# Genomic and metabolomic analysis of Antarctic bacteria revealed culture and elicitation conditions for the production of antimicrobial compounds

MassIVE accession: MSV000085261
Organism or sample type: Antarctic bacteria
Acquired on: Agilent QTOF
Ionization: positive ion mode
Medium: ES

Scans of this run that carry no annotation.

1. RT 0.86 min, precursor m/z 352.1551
No.	Product m/z	I(rel)
1	206.054	3
2	159.060	9
3	158.060	5
4	139.909	3
5	137.062	5
6	136.062	54
7	134.067	6
8	128.065	2
9	119.035	100
10	117.040	10
11	109.050	7
12	105.044	3
13	100.921	2
14	94.038	21
15	92.021	7
16	87.046	5
17	85.026	4
18	67.053	9
19	65.036	9
20	65.011	6
21	57.032	9
22	55.051	9
23	55.016	20
24	51.938	10

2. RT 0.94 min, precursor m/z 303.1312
No.	Product m/z	I(rel)
1	281.311	4
2	219.083	11
3	218.078	7
4	208.094	4
5	206.089	9
6	205.074	35
7	197.062	10
8	196.086	6
9	195.085	24
10	193.070	16
11	180.059	6
12	178.069	4
13	176.913	5
14	169.085	9
15	168.078	7
16	167.059	25
17	166.048	8
18	157.050	5
19	154.061	12
20	142.060	9
21	141.045	23
22	140.049	50
23	128.047	10
24	127.863	5
25	127.052	5
26	116.055	11
27	115.054	100
28	111.067	6
29	98.906	4
30	91.050	5
31	89.036	8
32	87.017	5
33	77.039	10
34	70.992	4
35	52.031	6
36	51.939	4

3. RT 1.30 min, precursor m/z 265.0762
No.	Product m/z	I(rel)
1	221.042	7
2	219.062	29
3	218.056	19
4	206.057	43
5	205.055	92
6	203.037	19
7	192.055	6
8	180.040	12
9	179.044	33
10	178.044	60
11	177.033	36
12	176.027	13
13	154.046	34
14	153.024	8
15	152.042	29
16	152.025	17
17	151.928	35
18	151.041	50
19	150.023	18
20	141.036	11
21	140.034	100
22	139.027	2
23	128.026	19
24	127.044	30
25	126.023	11
26	115.038	54
27	114.029	43
28	107.027	9
29	102.039	12
30	91.044	20
31	89.024	28
32	77.029	34
33	72.927	12
34	65.032	9
35	53.033	10

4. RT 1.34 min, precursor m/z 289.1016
No.	Product m/z	I(rel)
1	247.059	25
2	203.031	68
3	202.055	49
4	189.050	21
5	168.056	4
6	157.068	27
7	144.036	63
8	143.055	27
9	140.033	100
10	131.057	33
11	128.031	13
12	116.019	25
13	115.039	95
14	106.053	33
15	105.059	32
16	95.037	75
17	77.028	36
18	71.038	19

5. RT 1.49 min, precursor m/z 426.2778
No.	Product m/z	I(rel)
1	297.133	35
2	273.207	5
3	248.088	20
4	229.098	41
5	215.009	18
6	197.108	26
7	192.969	46
8	178.074	25
9	171.985	20
10	150.917	29
11	133.099	10
12	133.066	100
13	115.052	18
14	109.051	11
15	105.068	61
16	104.047	32
17	98.012	66
18	91.050	42
19	81.030	10
20	77.035	46
21	73.025	8
22	68.049	49
23	64.978	43
24	56.047	96
25	55.016	37

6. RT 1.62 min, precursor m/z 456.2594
No.	Product m/z	I(rel)
1	339.152	11
2	338.160	17
3	337.148	33
4	323.137	14
5	312.135	11
6	311.130	21
7	310.131	60
8	309.128	13
9	308.111	15
10	297.129	34
11	296.126	80
12	295.118	52
13	294.110	44
14	293.104	21
15	283.111	9
16	270.115	11
17	256.094	10
18	245.026	16
19	219.086	22
20	206.087	21
21	205.085	52
22	204.078	100
23	193.087	16
24	192.078	14
25	182.079	11
26	167.071	8
27	155.082	9
28	143.073	9
29	134.048	12
30	133.075	12
31	131.075	15
32	130.063	57
33	129.051	14
34	109.072	11
35	107.060	24
36	80.048	10

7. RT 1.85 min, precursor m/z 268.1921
No.	Product m/z	I(rel)
1	184.070	9
2	183.077	9
3	182.070	7
4	181.058	9
5	169.066	16
6	168.062	77
7	167.053	100
8	166.047	31
9	156.060	15
10	155.062	6
11	154.045	9
12	143.054	7
13	140.038	20
14	139.036	13
15	129.054	24
16	128.043	13
17	119.055	14
18	118.051	78
19	117.043	35
20	115.040	13
21	108.053	6
22	107.049	20
23	106.054	11
24	104.035	12
25	92.047	14
26	91.043	66
27	90.023	7
28	89.024	6
29	81.048	8
30	80.039	35
31	79.045	10
32	77.030	49
33	66.038	17
34	65.031	23
35	53.031	9
36	51.016	9

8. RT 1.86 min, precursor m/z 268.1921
No.	Product m/z	I(rel)
1	209.083	8
2	183.078	14
3	182.077	24
4	181.056	15
5	170.072	18
6	169.068	12
7	168.062	100
8	167.055	96
9	166.046	17
10	165.049	8
11	156.061	8
12	155.047	11
13	141.056	11
14	139.039	8
15	130.051	15
16	128.048	27
17	127.040	9
18	119.055	12
19	118.052	35
20	117.047	22
21	115.040	8
22	107.048	20
23	106.053	8
24	104.036	10
25	93.050	10
26	92.048	12
27	91.044	37
28	90.038	8
29	89.029	13
30	80.042	30
31	79.043	10
32	77.032	45
33	67.034	10
34	66.039	16
35	65.031	25
36	51.018	17

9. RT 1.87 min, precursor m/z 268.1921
No.	Product m/z	I(rel)
1	182.074	24
2	182.061	27
3	181.053	17
4	168.060	100
5	167.054	100
6	166.044	32
7	156.058	17
8	155.054	12
9	141.058	24
10	141.031	11
11	140.041	15
12	139.034	27
13	130.051	12
14	129.055	16
15	128.046	48
16	127.036	18
17	119.056	17
18	118.051	66
19	117.042	33
20	116.037	25
21	115.038	14
22	107.048	28
23	104.037	17
24	92.045	19
25	91.044	60
26	90.023	14
27	89.028	13
28	80.039	34
29	79.046	14
30	78.030	20
31	77.029	85
32	66.038	57
33	65.030	45
34	53.031	35
35	52.025	13
36	51.016	12

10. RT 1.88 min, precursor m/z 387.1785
No.	Product m/z	I(rel)
1	106.061	14
2	105.059	100
3	104.045	3
4	103.043	34
5	102.031	3
6	91.045	5
7	89.030	2
8	80.050	3
9	79.046	61
10	78.031	5
11	77.030	49
12	65.033	4
13	55.049	3
14	51.016	4

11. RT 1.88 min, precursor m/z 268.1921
No.	Product m/z	I(rel)
1	193.047	5
2	183.072	18
3	182.053	8
4	169.067	27
5	168.060	52
6	167.052	100
7	166.045	14
8	165.046	6
9	154.042	20
10	144.044	6
11	142.058	6
12	140.040	13
13	139.033	15
14	129.050	9
15	128.054	12
16	127.042	13
17	119.052	11
18	118.052	29
19	117.039	15
20	115.041	15
21	107.046	13
22	106.050	13
23	103.040	6
24	100.993	10
25	93.044	11
26	92.045	14
27	91.043	74
28	90.020	7
29	80.038	8
30	77.028	34
31	66.038	17
32	65.033	9
33	57.062	7
34	53.031	6
35	52.013	16
36	50.013	9

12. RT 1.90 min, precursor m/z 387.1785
No.	Product m/z	I(rel)
1	106.062	8
2	105.058	100
3	103.042	15
4	93.058	2
5	91.044	8
6	79.045	36
7	78.033	2
8	77.030	40
9	57.065	2
